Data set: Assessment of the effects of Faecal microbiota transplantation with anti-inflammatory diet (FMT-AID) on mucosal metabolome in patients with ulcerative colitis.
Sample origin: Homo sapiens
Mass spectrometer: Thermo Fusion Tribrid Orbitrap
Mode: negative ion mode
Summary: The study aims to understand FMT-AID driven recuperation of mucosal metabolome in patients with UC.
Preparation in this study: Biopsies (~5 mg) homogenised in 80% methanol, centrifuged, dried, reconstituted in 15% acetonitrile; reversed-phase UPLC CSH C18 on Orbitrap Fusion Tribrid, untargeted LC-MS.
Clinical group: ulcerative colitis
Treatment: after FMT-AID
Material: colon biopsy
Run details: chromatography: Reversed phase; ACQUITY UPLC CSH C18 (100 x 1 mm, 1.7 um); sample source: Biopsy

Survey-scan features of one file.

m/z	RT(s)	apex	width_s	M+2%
173.0067	33	7.5e4	9	-
326.9029	33	6.3e4	9	-
112.9982	33	6.2e4	7	-
157.0117	35	7.0e4	7	-
130.9637	35	3.7e4	7	-
533.8786	37	3.8e4	7	-
112.9884	37	3.5e4	7	-
131.0825	39	6.9e4	7	-
274.0585	42	1.0e5	7	-
218.0671	42	8.4e4	7	-
116.9999	42	8.4e4	7	-
286.0601	42	7.7e4	5	-
284.0448	42	7.2e4	9	-
190.9984	42	6.1e4	7	-
193.9892	44	9.2e4	11	-
161.9355	44	8.2e4	9	-
261.0224	44	8.1e4	11	-
203.9461	44	6.6e4	7	-
131.0349	44	6.1e4	12	-
203.0347	44	6.1e4	7	-
312.0256	44	5.3e4	11	-
236.0777	44	4.2e4	14	-
279.0338	46	9.9e4	7	-
96.9865	46	9.7e4	11	-
161.0262	46	9.1e4	7	-
276.0552	46	8.3e4	7	-
397.0795	46	8.1e4	5	-
144.0349	46	8.0e4	7	-
159.0105	46	7.9e4	12	-
115.0207	46	7.3e4	11	-
233.0781	46	5.7e4	7	-
247.0575	46	5.4e4	7	-
266.0883	47	1.0e5	7	-
220.9431	47	8.5e4	11	-
99.0086	47	8.2e4	16	-
296.9830	47	4.8e4	9	-
523.0768	47	4.3e4	7	-
302.0648	47	4.3e4	7	-
585.0777	47	3.1e4	7	-
174.8396	49	9.7e4	9	-
